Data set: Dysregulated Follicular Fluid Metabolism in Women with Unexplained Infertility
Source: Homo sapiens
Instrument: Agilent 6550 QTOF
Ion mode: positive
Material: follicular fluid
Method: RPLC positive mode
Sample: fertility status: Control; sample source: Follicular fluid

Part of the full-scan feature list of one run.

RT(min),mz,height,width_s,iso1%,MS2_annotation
5.49,123.1147,2.0e4,49,13,
5.49,102.0899,1.9e4,17,-,
5.49,179.1034,1.6e4,50,-,
5.49,424.2998,1.5e4,17,-,
5.56,238.0962,2.7e6,18,12,
5.56,521.3290,3.6e5,17,26,
5.56,207.0542,1.8e5,18,11,
5.56,220.0856,1.4e5,18,14,
5.56,333.1841,8.7e4,17,-,
5.56,179.0600,6.8e4,14,11,C11H12Cl+
5.56,260.1820,6.6e4,17,13,
5.56,311.2004,4.2e4,17,-,
5.56,195.0987,2.6e4,58,12,
5.56,152.0236,2.2e4,18,16,
5.56,165.0077,2.2e4,18,-,
5.56,163.0290,2.1e4,18,-,
5.56,231.1667,2.0e4,14,-,
5.56,189.0431,1.5e4,18,-,
5.61,125.0136,4.7e5,18,7,
5.61,310.1968,6.3e4,20,-,
5.61,624.2644,5.9e4,17,32,
5.61,311.1421,3.7e4,24,16,
5.61,109.0996,3.7e4,24,11,
5.61,128.0597,3.6e4,21,-,
5.61,460.2482,2.7e4,21,24,
5.61,167.0681,2.2e4,54,-,
5.61,347.1634,2.1e4,14,14,
5.61,137.0938,2.0e4,24,14,
5.61,169.1195,1.9e4,24,-,
5.61,257.1345,1.8e4,24,14,
5.61,165.0433,1.5e4,18,-,
5.67,340.2551,3.5e5,16,18,
5.67,362.2363,5.9e4,16,21,
5.67,363.1947,3.6e4,16,16,
5.67,358.2382,3.0e4,16,17,
5.67,334.2170,2.9e4,24,18,
5.67,385.3119,2.8e4,16,20,
5.67,198.1819,2.1e4,20,-,
5.67,341.2122,1.8e4,13,-,
5.67,322.2442,1.8e4,16,-,
5.72,248.2185,2.0e5,16,13,
5.72,334.1737,6.0e4,13,19,
5.72,106.0842,5.6e4,16,-,
5.72,331.2045,2.6e4,13,-,
5.72,325.2171,2.5e4,16,-,
5.72,308.1813,2.4e4,20,23,
5.72,251.1238,2.1e4,34,16,
5.78,286.2128,1.8e6,16,19,
5.78,585.3671,5.6e4,23,31,
5.78,218.1503,5.1e4,16,17,
5.78,171.1465,3.1e4,20,10,
5.78,312.2114,2.5e4,30,-,
5.78,361.1795,1.6e4,13,-,
5.83,387.1758,1.0e6,33,21,
5.83,105.0683,2.8e5,33,7,
5.83,388.2498,2.4e5,13,16,
5.83,404.2016,1.6e5,30,23,
5.83,393.2043,1.3e5,13,17,
5.83,409.1568,9.7e4,33,24,
5.83,371.2228,8.5e4,13,20,
5.83,377.2092,5.2e4,16,18,
5.83,372.2536,4.7e4,16,17,
5.83,311.1815,4.6e4,27,18,
5.83,121.0629,3.3e4,33,9,
5.83,267.1187,2.8e4,33,16,
5.83,355.2276,2.4e4,13,-,
5.83,293.1862,1.9e4,27,36,
5.83,356.2374,1.7e4,49,26,
5.83,425.1310,1.5e4,23,25,
5.88,432.2331,1.4e6,30,25,C24H34NO6+
5.88,418.2168,7.8e4,30,25,
5.88,218.2081,5.2e4,23,13,
5.88,122.0946,4.0e4,16,-,
5.88,361.2135,1.8e4,13,-,
5.88,172.1665,1.6e4,30,12,
5.94,294.1560,1.7e5,20,19,
5.94,111.0425,1.3e5,431,-,
5.94,209.1140,2.3e4,33,15,
6.00,130.1572,9.6e5,17,8,
6.00,346.2174,6.5e4,26,-,
6.00,323.1423,5.0e4,23,19,
6.00,391.2248,4.3e4,14,21,
6.00,386.2690,3.3e4,17,-,
6.00,402.2653,2.8e4,17,19,
6.00,269.1343,2.5e4,26,16,
6.00,107.0840,2.1e4,26,-,
6.00,369.2426,2.0e4,14,-,
6.00,241.1399,1.8e4,26,17,
6.00,407.2194,1.8e4,17,-,
6.00,163.0724,1.7e4,26,-,
6.00,181.1194,1.7e4,26,16,
6.00,300.2125,1.6e4,17,-,
6.00,295.1864,1.5e4,23,-,
6.05,430.2382,1.4e5,17,23,
6.05,225.0873,4.5e4,30,18,
6.05,173.0717,2.3e4,17,-,
6.11,288.2135,5.1e5,20,-,
6.11,347.2172,1.3e5,26,20,
6.11,265.1921,5.2e4,16,35,
6.11,529.3776,3.9e4,20,29,
6.11,275.1964,3.7e4,23,17,
6.11,358.2521,2.2e4,20,22,
6.11,483.2997,1.8e4,23,32,
6.11,302.2278,1.7e4,26,22,
6.16,314.2290,8.9e5,20,17,
6.16,437.2300,1.1e5,13,19,
6.16,415.2482,7.9e4,13,-,
6.16,416.2796,4.2e4,16,22,
6.16,421.2349,2.8e4,16,22,
6.16,315.1992,2.8e4,26,29,
6.16,405.2394,1.8e4,13,25,
6.16,399.2531,1.5e4,13,-,
6.21,246.2395,3.1e5,26,15,
6.21,389.2462,5.4e4,16,22,
6.21,367.2637,4.0e4,16,20,
6.27,430.2949,3.6e4,16,23,
6.27,435.2503,2.6e4,16,21,
6.27,446.2917,2.1e4,16,22,
6.27,107.0466,1.6e4,46,-,
6.27,413.2685,1.6e4,13,-,
6.32,158.1517,5.4e5,22,10,
6.32,279.0899,2.6e5,22,18,
6.32,453.3380,2.3e5,13,25,C24H45N4O4+
6.32,475.3196,8.8e4,13,-,
6.32,448.2272,3.5e4,25,36,
6.32,235.1294,3.3e4,25,17,
6.32,283.1138,3.0e4,35,17,
6.32,425.1506,2.8e4,37,25,
6.32,498.3949,2.5e4,10,-,
6.32,273.1809,1.8e4,25,23,
6.38,599.3835,2.2e5,19,30,
6.38,300.1953,9.4e4,22,32,
6.38,142.9992,3.9e4,429,-,
6.38,635.3588,3.4e4,19,34,
6.38,328.2435,2.6e4,22,23,
6.38,340.2448,2.5e4,33,24,
6.38,444.3069,2.2e4,22,-,
6.38,443.2833,2.1e4,16,-,
6.38,555.3566,1.5e4,25,37,
6.43,476.3016,2.3e5,9,19,
6.43,384.7672,8.0e4,24,46,
6.43,481.2560,7.9e4,13,20,
6.43,459.2740,5.4e4,13,-,
6.43,376.2795,4.9e4,27,26,
6.43,504.3307,3.1e4,27,23,
6.43,271.0748,3.0e4,27,16,
6.43,295.2009,2.2e4,26,-,
6.43,465.2606,1.5e4,13,-,
6.48,331.2229,3.8e6,30,21,
6.48,333.2344,1.7e5,26,15,
6.48,313.2118,7.4e4,30,-,
6.48,353.2042,5.3e4,30,22,
6.48,123.0788,3.0e4,190,-,
6.48,271.2016,2.6e4,30,23,
6.48,661.4378,2.1e4,24,45,
6.48,253.1909,1.5e4,30,23,
6.53,316.2445,6.1e5,23,-,
6.53,289.2126,1.1e5,23,17,
6.53,287.1972,1.1e5,26,-,
6.53,228.2287,7.3e4,26,16,
6.53,474.3201,3.3e4,16,-,
6.53,479.2772,1.6e4,14,-,
6.58,326.0807,6.6e4,23,19,
6.66,387.1869,1.3e5,30,19,
6.66,447.2856,2.4e4,16,21,
6.66,488.3351,1.8e4,16,25,
6.66,425.3046,1.7e4,20,27,
6.66,442.3307,1.5e4,20,23,
6.71,274.2708,1.4e6,30,15,
6.71,520.3266,1.6e5,14,22,
6.71,525.2814,4.8e4,14,-,
6.71,503.2999,2.9e4,14,-,
6.71,184.1666,1.6e4,20,-,
6.75,342.2594,1.5e5,30,19,
6.75,566.4200,3.2e4,15,35,
6.75,518.3459,2.6e4,15,26,
6.75,588.4016,1.9e4,15,-,
6.82,471.3009,4.8e4,30,46,
6.82,235.1656,4.3e4,37,17,
6.82,277.1761,3.3e4,36,-,
6.87,460.2645,4.4e6,40,27,
6.87,415.2069,3.4e6,37,23,
6.87,446.2486,2.0e5,42,27,
6.87,281.1342,6.0e4,37,16,
6.87,474.2790,4.2e4,37,31,
6.87,295.1131,3.0e4,37,17,
6.87,846.4320,2.9e4,22,52,
6.87,494.2474,2.7e4,37,35,
6.87,486.2599,2.1e4,46,32,
6.87,548.3562,2.1e4,22,28,
6.87,103.0527,2.0e4,42,-,
6.87,532.3615,1.9e4,14,-,
6.87,851.3870,1.6e4,22,55,
6.87,290.2646,1.6e4,40,19,
6.92,119.0840,8.0e5,37,9,
6.92,437.1887,4.0e5,39,22,
6.92,135.0782,6.0e4,42,10,
6.92,115.0524,5.6e4,61,13,
6.92,453.1617,4.6e4,37,27,
6.92,490.3158,2.7e4,15,-,
6.92,397.1954,2.6e4,37,26,
6.92,117.0683,2.2e4,49,-,
6.92,149.0937,2.1e4,37,-,
6.92,107.0839,2.1e4,45,-,
6.98,286.1407,9.8e5,33,17,C17H20NO3+
6.98,564.3521,8.2e4,12,26,
6.98,201.0504,3.0e4,39,14,
6.98,249.1810,2.6e4,32,18,
6.98,569.3069,2.4e4,12,-,
6.98,562.3722,2.3e4,17,29,
6.98,272.2543,2.2e4,33,20,
7.03,329.2068,5.6e4,26,23,
7.03,576.3860,2.1e4,16,32,
7.03,305.1702,2.0e4,32,20,
7.03,350.2272,1.8e4,39,30,
7.08,139.1210,9.8e4,34,9,
7.08,578.3968,3.1e4,23,31,
7.08,592.3825,1.5e4,22,26,
7.15,318.2959,5.3e4,26,18,
7.19,317.2422,5.3e5,37,19,
7.19,368.2751,2.5e5,26,21,
7.19,344.2753,1.5e5,27,18,
7.19,608.3782,5.0e4,13,-,
7.19,534.3417,3.2e4,13,-,
7.19,256.2597,2.2e4,31,17,
7.19,571.3153,1.9e4,22,28,
7.19,356.2746,1.8e4,29,27,
7.19,606.3985,1.5e4,13,-,
7.24,230.2448,9.1e4,27,15,
7.24,299.2325,4.5e4,33,21,
7.24,128.0599,2.3e4,124,-,
7.24,392.2742,1.6e4,27,-,
7.30,414.2338,3.6e4,31,-,
7.30,369.1772,2.8e4,31,-,
7.30,268.2598,1.5e4,62,-,
7.35,315.2290,8.7e6,52,24,C21H31O2+
7.35,297.2172,9.8e4,48,20,
7.35,337.2096,5.3e4,41,23,
7.35,121.0266,3.6e4,37,9,
7.35,629.4482,3.1e4,33,40,
7.35,109.0634,3.0e4,52,12,
7.35,119.0475,2.1e4,88,12,
7.35,279.2073,2.1e4,41,23,
7.35,457.2205,1.8e4,41,42,
7.43,301.1376,4.3e5,33,15,
7.43,149.0213,3.2e5,37,9,
7.43,279.1557,2.3e5,37,16,
7.43,324.2130,2.1e5,37,18,
7.43,205.0831,8.4e4,37,13,
7.43,578.3685,2.5e4,14,-,
7.43,652.4036,2.1e4,14,34,
7.43,667.2307,2.0e4,34,37,
7.43,579.2817,1.8e4,29,37,
7.47,609.2745,2.1e6,32,34,C33H41N2O9+
7.47,228.2651,7.4e4,41,16,
7.52,358.2900,3.8e4,38,20,
7.52,313.2249,2.3e4,20,-,
7.59,302.3017,4.1e5,41,19,
7.59,370.2908,3.0e5,41,21,
7.59,622.3926,2.5e4,25,-,
7.59,512.3279,2.5e4,34,-,
7.64,148.1101,1.9e4,21,-,
7.69,394.2898,4.0e4,49,31,
7.69,360.2851,2.7e4,81,-,
7.69,471.3020,2.4e4,33,43,
7.76,462.2916,2.4e4,31,31,
7.76,300.2854,1.5e4,79,-,
7.81,150.1257,9.3e4,21,11,
7.81,312.1554,4.3e4,54,22,
7.81,444.2455,2.4e4,27,28,
7.81,666.4187,1.9e4,15,-,
7.81,399.1881,1.7e4,27,-,
7.87,335.2749,2.3e4,28,-,
7.87,357.2570,1.6e4,27,-,
7.87,380.3314,1.5e4,32,23,
7.98,272.2541,1.7e4,35,19,
7.98,447.2005,1.5e4,25,-,
8.04,255.0801,5.1e4,44,16,
8.04,255.2075,2.0e4,78,-,
8.04,447.3046,1.9e4,35,30,
8.04,401.2809,1.7e4,24,27,
8.11,396.3068,1.3e5,34,-,
8.16,271.2020,1.2e5,34,19,
8.22,468.3038,6.3e5,30,22,LPC 14:0; C22H46NO7P [M+H]+
8.22,372.3062,1.3e5,30,20,
8.22,490.2841,5.5e4,27,24,
8.22,256.2961,3.7e4,30,19,
8.22,279.2274,3.2e4,40,18,
8.22,440.3496,3.1e4,19,27,
8.22,462.2744,1.9e4,23,-,
8.22,445.3018,1.7e4,23,-,
8.28,258.2756,4.7e4,34,18,
8.28,298.2696,2.0e4,26,24,
8.28,297.2350,1.9e4,23,20,
8.28,416.3283,1.6e4,33,-,
8.33,397.3074,4.2e4,44,-,
8.33,583.2479,2.0e4,30,40,
8.33,342.2948,1.8e4,30,-,
8.38,516.2997,8.5e4,22,27,
8.38,484.3778,3.7e4,23,27,
8.38,512.3279,2.4e4,26,31,
8.38,500.2704,2.2e4,26,-,
8.38,437.2967,2.0e4,26,32,
8.43,494.3189,1.2e6,25,27,
8.43,398.3216,2.5e5,25,34,
8.43,422.3208,5.6e4,25,37,
8.43,415.3148,3.6e4,46,-,
8.43,337.2688,2.1e4,29,26,
8.43,442.3465,2.0e4,25,-,
8.43,524.2689,2.0e4,22,30,
8.48,330.3325,2.5e5,22,18,
8.48,478.2875,1.3e5,25,22,
8.48,502.2876,1.3e5,25,26,C25H45NO7P+
8.48,528.4037,3.1e4,25,27,
8.48,413.2991,3.0e4,35,35,
8.48,431.3098,2.9e4,22,30,
8.48,361.2696,2.4e4,25,24,
8.48,324.2849,1.9e4,18,24,
8.48,550.2687,1.8e4,22,-,
8.55,542.3169,4.8e5,22,27,
8.55,482.3187,2.2e5,22,23,
8.55,572.4292,2.0e4,22,32,
8.59,520.3351,7.7e6,27,28,LPC 18:2; C26H50NO7P [M+H]+
8.59,566.3149,8.8e4,25,28,
8.59,526.2877,8.8e4,28,-,
8.59,502.3193,6.2e4,18,-,
8.59,454.2873,3.1e4,27,22,
8.59,527.2998,3.0e4,30,-,
8.59,279.6435,2.7e4,28,26,
8.59,539.3079,1.6e4,30,65,
8.64,544.3340,2.4e6,27,27,LPC 20:4; C28H50NO7P [M+H]+
8.64,424.3373,1.5e5,32,26,
8.64,989.6451,4.6e4,22,50,
8.64,508.3324,2.3e4,35,34,
8.70,568.3340,4.7e5,40,29,
8.70,304.2955,2.4e4,43,25,
8.70,502.3647,1.8e4,25,27,
8.75,184.0709,1.5e5,50,5,
8.84,267.6435,1.9e4,52,29,
8.97,991.6634,3.1e6,30,53,
8.97,400.3366,5.9e4,43,24,
8.97,590.4185,2.4e4,27,38,
8.97,356.3470,1.5e4,49,28,
9.10,496.3377,1.2e7,52,42,LPC 16:0; C24H50NO7P [M+H]+
9.10,478.3239,2.5e5,40,24,
9.10,515.3071,3.7e4,40,53,
9.10,634.4444,2.7e4,28,34,
9.10,762.9706,1.8e4,34,78,
9.14,459.2424,3.7e4,35,-,
9.20,518.3167,9.0e5,43,25,C24H50NNaO7P+
9.20,104.1057,6.3e4,79,5,
9.20,678.4699,2.8e4,27,39,
9.20,534.2880,2.5e4,51,28,
9.20,975.6650,2.3e4,27,50,
9.20,528.3175,1.8e4,27,46,
9.27,522.3501,4.4e6,32,26,LPC 18:1; C26H52NO7P [M+H]+
9.27,426.3523,1.2e5,30,25,
9.27,570.3469,8.0e4,42,30,
9.27,353.2612,3.7e4,22,18,
9.27,977.6798,3.2e4,27,45,
9.27,722.4958,3.0e4,22,37,
9.27,313.2692,2.9e4,30,22,
9.27,240.2652,2.7e4,32,17,
9.31,504.3375,5.7e4,35,25,
9.31,399.3201,3.4e4,30,-,
9.31,352.3160,2.7e4,27,28,
9.31,329.2429,2.0e4,27,25,
9.37,482.3554,4.5e5,27,22,
9.37,480.3396,3.1e5,29,21,C24H50NO6P [M+H]+
9.37,766.5214,2.7e4,27,42,
9.37,379.2776,1.5e4,27,26,
9.42,510.3508,3.8e5,26,24,
9.42,358.3632,1.1e5,23,23,
9.42,572.3635,6.4e4,30,31,
9.42,354.3314,2.7e4,22,26,
9.42,530.3492,2.5e4,30,32,
9.42,532.3319,2.3e4,26,31,
9.42,810.5473,1.9e4,30,44,
9.42,317.2407,1.6e4,93,19,
9.42,413.3010,1.5e4,29,35,
9.47,315.2283,3.9e5,90,21,
9.47,508.3706,3.2e5,26,27,
9.47,548.3643,2.9e5,26,27,
9.47,397.3052,8.1e4,24,29,
9.47,331.2218,2.8e4,93,24,
9.47,483.3214,1.8e4,26,-,
9.47,331.2582,1.7e4,20,-,
9.55,284.2904,3.6e4,27,21,
9.55,536.3615,1.6e4,29,35,
9.59,310.3065,1.2e5,22,29,
9.59,440.4041,1.0e5,26,28,
9.59,428.3674,3.0e4,26,-,
9.59,332.3265,1.8e4,26,33,
9.64,506.3543,1.1e5,32,26,
9.64,281.6590,1.5e4,29,30,
9.71,524.3678,1.1e7,32,37,LPC 18:0; C26H54NO7P [M+H]+
9.71,546.3484,9.3e5,48,28,
9.71,381.2926,8.6e4,24,23,
9.71,341.3006,6.7e4,24,21,
9.71,268.2959,3.5e4,26,18,
